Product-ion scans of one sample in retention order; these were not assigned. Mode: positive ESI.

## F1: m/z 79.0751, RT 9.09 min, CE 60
mz,intensity
61.0106,29
61.0285,16
62.0184,8
63.9977,100
68.6261,5
71.8173,6
73.2828,6

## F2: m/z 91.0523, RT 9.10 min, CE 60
mz,intensity
65.0385,20
72.9058,11
91.0541,100

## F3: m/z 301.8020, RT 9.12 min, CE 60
mz,intensity
84.9596,100
94.0644,68
104.1093,77
118.9337,64
262.9734,79
274.0679,67

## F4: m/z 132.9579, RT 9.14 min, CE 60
mz,intensity
56.9423,5
59.9302,4
68.9820,29
72.9370,3
86.9926,77
90.9476,3
91.0238,6
101.0082,4
105.0032,100
109.0346,2
118.9673,2
119.0188,32
123.0137,17

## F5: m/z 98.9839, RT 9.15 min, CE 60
mz,intensity
80.9733,1
98.9841,100

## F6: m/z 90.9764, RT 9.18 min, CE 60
mz,intensity
58.9606,45
59.0492,100
62.9817,62
65.0387,64
72.8923,30

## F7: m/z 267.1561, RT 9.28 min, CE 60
mz,intensity
55.0545,30
56.9650,51
58.9605,26
67.0543,47
79.1040,17
81.0696,51
83.0856,22
84.9594,25
85.0653,17
88.1052,17
91.0545,17
95.0854,36
98.9840,15
109.1012,42
136.9310,27
154.1562,18
172.9523,28
173.9550,16
176.9152,34
243.9462,18
267.1555,100

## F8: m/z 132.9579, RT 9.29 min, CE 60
mz,intensity
56.9423,4
59.9302,4
68.9820,34
72.9369,3
86.9926,83
90.9477,2
91.0239,6
101.0083,5
104.9632,3
105.0032,100
109.0347,3
118.9674,3
119.0188,34
123.0136,14

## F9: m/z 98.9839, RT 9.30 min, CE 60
mz,intensity
62.9629,1
80.9734,1
98.9841,100

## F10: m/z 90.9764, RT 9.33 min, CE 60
mz,intensity
59.0492,100
62.9817,71
65.0387,43

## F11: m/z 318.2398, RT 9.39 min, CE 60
mz,intensity
58.0153,1
83.0346,2
91.0541,2
147.1346,2
318.2404,100

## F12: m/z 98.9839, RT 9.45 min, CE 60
mz,intensity
80.9734,1
98.9841,100

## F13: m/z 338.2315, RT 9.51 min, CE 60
mz,intensity
60.0808,100

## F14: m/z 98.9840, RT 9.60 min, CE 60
mz,intensity
80.9735,1
98.9841,100

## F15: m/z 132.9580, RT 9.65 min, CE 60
mz,intensity
56.9423,4
59.9302,3
68.9820,38
70.9977,2
72.9370,3
86.9926,89
91.0239,6
101.0081,6
105.0032,100
109.0345,3
118.9673,2
119.0188,36
123.0137,16

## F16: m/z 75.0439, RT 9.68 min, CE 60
mz,intensity
69.9167,1
75.0440,100

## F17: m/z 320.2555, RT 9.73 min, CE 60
mz,intensity
80.0633,1
150.1397,1
189.2423,1
320.2559,100

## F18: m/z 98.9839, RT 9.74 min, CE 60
mz,intensity
80.9735,1
98.9841,100

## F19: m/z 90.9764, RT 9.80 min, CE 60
mz,intensity
59.0492,100
62.9818,59
65.0035,24
65.0386,94

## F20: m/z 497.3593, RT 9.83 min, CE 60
mz,intensity
55.2594,3
55.2625,3
124.3389,2
273.1836,1
479.3477,1
497.3599,100

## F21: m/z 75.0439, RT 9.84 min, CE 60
mz,intensity
75.0440,100
75.0996,26

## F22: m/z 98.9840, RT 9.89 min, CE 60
mz,intensity
80.9735,1
98.9841,100

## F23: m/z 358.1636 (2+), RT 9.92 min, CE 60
mz,intensity
56.9648,100
61.0284,17
67.0541,37
69.0334,15
73.0283,23
79.0541,25
81.0697,26
85.0282,15
93.0697,19
95.0854,21
97.0283,34
98.9752,78
110.9751,22
112.9908,23
116.9857,29
128.9858,16
131.0014,63
147.0306,40
149.0120,96
156.0359,61
158.9963,20
167.0225,21
177.0068,17
228.0569,46
277.1375,67
293.0539,21
317.1779,21
358.1636,42

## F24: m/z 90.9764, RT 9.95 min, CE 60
mz,intensity
59.0492,100
62.9819,57
65.0388,55
90.9766,16

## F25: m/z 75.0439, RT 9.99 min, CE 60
mz,intensity
75.0440,100
75.0997,25

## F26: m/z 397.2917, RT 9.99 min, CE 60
mz,intensity
56.9650,2
69.0447,4
73.9882,1
90.8947,1
91.0542,3
95.0861,1
142.0852,1
149.1309,1
273.9140,1
387.7173,1
397.2925,100

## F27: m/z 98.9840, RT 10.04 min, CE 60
mz,intensity
80.9733,1
98.9841,100

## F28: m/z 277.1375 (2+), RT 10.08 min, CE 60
mz,intensity
56.9649,87
67.0541,39
69.0698,10
79.0541,29
81.0698,24
84.0148,13
91.0541,15
93.0698,25
95.0489,7
95.0854,19
97.0283,25
98.9752,34
107.0853,9
112.9909,15
116.9859,12
118.0279,7
119.0176,8
131.0015,54
147.0307,37
149.0121,100
156.0359,83
158.9958,9
163.0438,10
167.0225,19
177.0070,9
191.0227,8
277.1377,16
293.0549,14

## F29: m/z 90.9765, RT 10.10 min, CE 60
mz,intensity
59.0491,100
62.9818,33
65.0387,71

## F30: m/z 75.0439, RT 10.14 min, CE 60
mz,intensity
75.0440,100
75.0996,21

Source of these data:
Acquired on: Thermo Q Exactive Orbitrap
Sample: run type: pooled QC; method: positive mode; material: Plant; chromatography: Reversed phase; ACQUITY UPLC BEH C18 (100 x 2.1mm,1.7um)
Study: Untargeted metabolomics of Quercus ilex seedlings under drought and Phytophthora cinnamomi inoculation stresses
